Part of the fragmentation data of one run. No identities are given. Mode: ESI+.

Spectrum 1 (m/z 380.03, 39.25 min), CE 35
[
311.95  100
]

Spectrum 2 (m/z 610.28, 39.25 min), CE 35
[
448.22  100
397.26  98
398.26  36
449.31  35
577.35  21
195.10  15
436.25  14
578.28  13
365.28  12
368.19  9
236.27  8
366.33  5
437.20  5
369.27  4
592.34  4
434.22  3
]

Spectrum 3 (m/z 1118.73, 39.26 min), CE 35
[
931.63  100
799.62  96
956.62  94
957.56  89
664.32  86
833.52  81
761.67  60
668.34  58
814.62  49
1075.09  33
]

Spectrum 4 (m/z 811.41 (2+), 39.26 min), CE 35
[
736.62  100
680.56  37
737.52  24
679.81  22
1164.55  14
722.63  13
1165.63  13
788.53  11
787.92  7
666.53  7
793.19  7
1065.54  6
1066.64  6
1222.61  6
1221.50  5
665.83  5
994.43  4
995.55  4
728.10  4
801.82  4
794.08  3
]

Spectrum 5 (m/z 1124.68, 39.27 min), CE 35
[
1066.67  100
1065.67  77
1106.64  26
1105.68  19
995.68  7
994.65  6
1038.69  4
1096.68  4
]

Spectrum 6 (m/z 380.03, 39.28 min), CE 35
[
311.90  100
]

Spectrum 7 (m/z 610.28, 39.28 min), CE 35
[
448.18  100
397.27  98
398.27  28
449.18  27
577.24  24
195.06  14
436.21  13
365.26  12
368.18  11
578.32  10
236.18  7
366.24  5
369.14  3
592.21  3
]

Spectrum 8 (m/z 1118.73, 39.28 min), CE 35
[
1008.89  100
834.08  87
989.84  69
683.55  62
642.48  48
499.57  44
1090.46  36
858.46  34
807.72  25
]

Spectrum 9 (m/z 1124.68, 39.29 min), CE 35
[
1066.67  100
1065.66  93
1106.63  26
1105.67  22
995.60  7
994.68  6
1096.66  4
1038.60  4
1037.65  3
1095.65  3
]

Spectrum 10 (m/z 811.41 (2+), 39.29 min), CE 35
[
736.59  100
680.50  35
679.85  26
737.48  19
788.20  19
1164.57  17
666.10  15
1165.58  12
722.69  10
794.19  7
1065.53  6
1221.56  6
793.11  6
1066.55  5
801.75  5
728.11  5
789.09  4
994.50  3
1166.56  3
1222.62  3
723.45  3
]

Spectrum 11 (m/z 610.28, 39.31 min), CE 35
[
448.25  100
397.29  95
398.25  29
449.31  26
577.29  22
195.06  14
436.13  14
365.28  11
368.19  11
578.31  10
236.15  8
366.22  6
437.22  3
]

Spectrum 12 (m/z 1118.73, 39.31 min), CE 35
[
753.40  100
1060.70  95
654.28  84
970.87  68
1000.75  46
956.02  40
699.45  33
]

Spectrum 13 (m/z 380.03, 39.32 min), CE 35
[
311.92  100
]

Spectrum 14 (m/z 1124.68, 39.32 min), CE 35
[
1065.69  100
1066.66  87
1105.64  23
1106.67  23
994.64  8
995.64  6
1037.75  4
1096.61  4
1095.57  4
1038.69  3
863.52  3
]

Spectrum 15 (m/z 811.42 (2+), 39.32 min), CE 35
[
736.67  100
680.09  48
737.53  18
788.15  18
722.69  13
1164.56  12
680.91  11
1165.61  11
793.17  8
666.54  7
1065.59  6
727.74  5
665.75  5
1222.66  5
1066.46  5
1221.79  5
1166.68  5
788.93  4
801.74  4
793.93  3
723.45  3
]

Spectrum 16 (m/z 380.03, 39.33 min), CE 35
[
311.98  100
]

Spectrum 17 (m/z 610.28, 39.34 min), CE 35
[
397.32  100
448.20  96
398.28  25
449.19  23
577.29  22
436.10  16
195.18  15
365.25  10
368.20  10
578.28  8
236.21  6
366.34  4
592.28  3
]

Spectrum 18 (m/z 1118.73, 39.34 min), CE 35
[
357.28  100
586.53  97
956.43  74
676.55  57
605.12  55
1006.18  45
750.73  23
777.35  20
649.49  17
]

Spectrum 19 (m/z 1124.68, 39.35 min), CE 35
[
1066.62  100
1065.63  60
1106.66  27
1105.67  14
995.68  6
994.54  5
1096.61  4
1038.65  3
]

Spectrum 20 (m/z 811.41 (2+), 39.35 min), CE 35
[
736.61  100
680.11  53
788.06  22
737.51  19
1164.57  14
1165.62  14
722.60  13
666.09  12
680.96  11
1221.63  8
1065.47  8
793.11  7
727.73  5
801.68  4
1066.50  4
1222.58  4
994.42  4
788.94  4
793.74  3
]

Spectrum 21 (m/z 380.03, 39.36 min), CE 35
[
311.97  100
]

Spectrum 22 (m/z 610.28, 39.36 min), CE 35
[
448.19  100
397.26  98
398.28  28
449.21  25
577.26  22
195.09  15
436.07  14
365.25  13
368.17  12
578.29  10
236.18  9
366.26  5
592.26  3
]

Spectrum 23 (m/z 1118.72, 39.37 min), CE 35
[
837.02  100
827.50  71
609.43  47
1012.90  36
926.16  34
910.87  33
892.80  30
954.26  30
682.32  25
1100.55  23
655.63  18
651.45  11
599.04  8
]

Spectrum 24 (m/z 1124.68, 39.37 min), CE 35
[
1066.67  100
1065.64  75
1106.66  24
1105.64  17
995.65  7
994.62  6
1038.66  4
1096.74  3
1037.71  3
]

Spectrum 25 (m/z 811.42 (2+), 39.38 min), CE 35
[
736.58  100
680.53  31
679.80  26
788.15  21
737.45  19
1164.56  17
666.07  14
722.72  12
1165.57  10
1065.43  8
801.83  7
728.03  7
1221.59  7
793.28  6
1222.57  5
788.90  5
994.44  4
1166.58  4
794.13  3
1066.48  3
]

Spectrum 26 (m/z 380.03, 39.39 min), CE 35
[
311.92  100
]

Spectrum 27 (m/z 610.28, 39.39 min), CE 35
[
397.29  100
448.18  97
449.30  23
398.27  23
577.28  22
195.09  15
436.21  13
365.29  13
368.25  10
578.34  9
236.18  7
366.35  4
592.20  4
]

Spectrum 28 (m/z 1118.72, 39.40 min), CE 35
[
1100.47  100
598.72  74
1059.56  52
724.26  38
359.34  37
500.22  36
681.44  30
920.20  19
956.64  12
944.36  9
]

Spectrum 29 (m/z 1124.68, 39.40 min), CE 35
[
1066.62  100
1065.65  89
1106.68  25
1105.69  19
995.60  7
994.54  6
1096.63  3
1038.64  3
1095.61  3
1037.64  3
]

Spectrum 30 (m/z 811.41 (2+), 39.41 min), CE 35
[
737.00  100
736.36  70
680.51  51
679.82  29
788.25  24
666.14  20
1164.61  17
722.73  16
1165.57  15
793.27  13
788.97  10
1221.55  8
1222.59  7
1066.49  7
794.12  6
1166.61  6
728.13  6
801.78  5
1065.48  5
994.39  5
666.98  4
737.95  4
681.49  4
723.58  4
]

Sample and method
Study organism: Brassica oleracea var. capitata
MS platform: LTQ-FT (Thermo Fisher Scientific)
Run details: tissue: leaf; organism: Brassica oleracea var. capitata; treatment: 0t compost; cultivar: YR Seisyun
Dataset: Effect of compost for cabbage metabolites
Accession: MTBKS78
